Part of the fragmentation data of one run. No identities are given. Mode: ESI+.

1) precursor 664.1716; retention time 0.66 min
* 566.194,1000
* 437.152,743
* 664.172,307
* 567.198,279
* 293.097,219
* 438.154,151
* 568.193,131
* 535.129,122
* 177.032,104
* 439.149,87
* 231.042,83
* 548.183,82
* 491.163,68
* 259.111,62

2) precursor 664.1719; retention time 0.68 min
* 566.195,1000
* 437.151,694
* 567.198,286
* 664.172,284
* 293.098,222
* 438.155,154
* 568.194,126
* 535.129,122
* 177.031,121
* 548.183,81
* 439.151,79
* 231.042,68
* 259.110,64
* 491.162,62

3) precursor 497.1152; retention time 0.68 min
* 136.060,1000
* 437.151,181
* 348.069,153
* 177.031,140
* 293.098,105
* 130.048,101
* 428.033,95
* 261.125,93
* 231.042,69
* 137.063,60
* 184.096,52
* 334.125,43
* 159.057,41
* 335.087,41

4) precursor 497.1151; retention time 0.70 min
* 136.060,1000
* 177.031,160
* 437.153,152
* 348.070,144
* 293.098,80
* 261.126,73
* 137.062,72
* 130.047,68
* 231.041,59
* 428.035,56
* 159.058,48
* 335.083,45
* 142.085,44

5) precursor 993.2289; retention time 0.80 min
* 566.193,1000
* 567.196,341
* 993.230,340
* 464.128,242
* 437.152,193
* 646.159,143
* 548.187,111
* 647.157,99
* 306.072,97
* 568.197,93
* 250.091,79
* 864.192,68
* 517.118,65
* 348.066,61

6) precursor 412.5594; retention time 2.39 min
* 136.059,1000
* 397.020,175
* 359.064,91
* 335.065,91
* 379.010,71
* 137.064,69
* 136.928,61
* 317.052,56
* 154.942,55
* 299.044,43
* 398.023,43

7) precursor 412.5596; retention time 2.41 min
* 136.061,1000
* 397.019,190
* 136.931,121
* 137.065,96
* 335.064,92
* 379.004,85
* 154.940,81
* 190.963,76
* 359.064,76
* 398.023,64
* 317.057,63
* 172.949,45
* 403.020,45
* 336.067,42

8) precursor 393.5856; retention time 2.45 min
* 136.060,1000
* 243.085,229
* 341.121,127
* 232.081,97
* 359.134,86
* 178.068,76
* 172.087,55
* 149.022,54
* 148.063,49
* 137.061,48
* 198.063,46
* 216.077,44
* 334.091,43
* 244.087,41

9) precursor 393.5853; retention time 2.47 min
* 136.060,1000
* 243.086,174
* 149.021,126
* 341.124,126
* 232.082,79
* 359.135,75
* 172.087,61
* 342.124,58
* 334.095,50
* 216.077,46
* 198.103,42

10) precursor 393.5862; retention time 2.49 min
* 136.061,1000
* 243.086,211
* 341.123,141
* 359.133,115
* 149.024,106
* 216.079,94
* 232.081,70
* 254.127,66
* 137.059,57
* 334.094,52

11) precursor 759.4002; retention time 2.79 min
* 759.400,1000
* 377.146,157
* 399.130,90
* 378.152,68
* 345.224,61
* 433.101,53
* 268.125,44
* 140.067,42
* 286.139,40
* 622.023,39

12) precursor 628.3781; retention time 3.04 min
* 628.379,1000
* 242.114,217
* 355.195,122
* 257.162,112
* 314.133,76
* 175.118,73
* 171.077,60
* 356.195,52
* 86.097,48
* 214.117,48
* 120.081,47
* 185.161,41
* 625.043,41
* 157.103,40

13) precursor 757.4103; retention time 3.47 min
* 284.159,1000
* 383.228,873
* 256.163,350
* 185.091,290
* 285.162,204
* 384.232,196
* 342.202,146
* 496.311,143
* 243.136,130
* 375.185,122
* 244.091,95
* 497.320,85
* 213.161,84
* 262.103,73

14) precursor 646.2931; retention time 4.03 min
* 554.246,1000
* 555.250,223
* 572.254,194
* 556.243,72
* 554.750,69
* 536.237,42
* 573.253,42

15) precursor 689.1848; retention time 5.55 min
* 689.186,1000
* 251.091,386
* 193.049,293
* 237.077,131
* 149.022,127
* 265.104,110
* 207.063,60
* 439.096,53
* 252.087,42

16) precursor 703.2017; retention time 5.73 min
* 703.200,1000
* 251.090,398
* 265.106,372
* 149.023,354
* 207.062,218
* 193.047,183
* 644.007,114
* 439.099,93
* 252.096,76
* 208.067,61
* 266.110,57
* 194.054,51
* 150.026,45
* 189.054,44

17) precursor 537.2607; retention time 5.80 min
* 123.054,1000
* 119.085,822
* 135.079,491
* 120.087,95
* 136.083,71
* 107.083,69
* 124.055,68
* 415.207,54
* 147.066,51
* 133.060,48
* 129.055,45

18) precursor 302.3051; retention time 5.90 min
* 302.306,1000
* 284.294,129
* 131.004,59
* 106.086,57
* 88.077,48

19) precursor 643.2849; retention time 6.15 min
* 643.286,1000
* 463.222,421
* 283.018,415
* 265.007,227
* 481.234,199
* 361.273,163
* 464.225,88
* 357.056,86
* 401.263,85
* 337.274,84
* 176.992,82
* 203.052,70
* 362.274,64
* 482.234,52

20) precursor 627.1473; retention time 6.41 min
* 627.146,1000
* 624.035,203
* 233.078,190
* 247.096,133
* 479.128,109
* 421.089,102
* 151.074,93
* 273.069,58
* 161.058,50
* 193.048,47
* 229.047,45
* 625.032,40
* 149.021,38
* 480.132,25

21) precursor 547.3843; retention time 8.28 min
* 177.087,1000
* 207.098,372
* 253.141,174
* 223.131,133
* 295.187,129
* 325.199,99
* 371.239,85
* 178.087,78
* 193.117,76
* 367.244,52
* 413.288,45
* 296.192,41

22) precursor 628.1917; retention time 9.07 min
* 355.070,1000
* 223.062,629
* 299.060,624
* 371.099,364
* 285.007,328
* 225.043,258
* 356.068,216
* 357.066,170
* 286.008,156
* 224.060,154
* 341.017,140
* 359.025,138
* 372.101,129
* 281.051,117

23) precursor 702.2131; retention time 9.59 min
* 355.069,1000
* 299.059,536
* 223.062,411
* 285.007,329
* 359.029,309
* 356.070,276
* 371.103,245
* 225.042,221
* 429.088,181
* 281.048,176
* 341.016,155
* 357.066,129
* 360.029,122
* 300.062,118

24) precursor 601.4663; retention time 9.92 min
* 177.087,1000
* 337.234,212
* 193.118,193
* 455.332,166
* 295.187,147
* 178.090,120
* 207.096,85
* 456.334,50
* 338.238,48
* 367.243,48
* 223.128,46

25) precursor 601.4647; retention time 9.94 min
* 177.087,1000
* 193.117,256
* 295.185,245
* 455.334,214
* 337.233,205
* 178.091,130
* 223.128,93
* 207.099,84
* 456.337,69
* 338.234,56
* 296.190,53

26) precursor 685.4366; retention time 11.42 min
* 685.437,1000
* 115.961,28

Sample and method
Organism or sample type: Mus musculus
Mass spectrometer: impact
Method: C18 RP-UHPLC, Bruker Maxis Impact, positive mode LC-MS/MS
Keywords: GNPS, Metabolomics, mus musculus
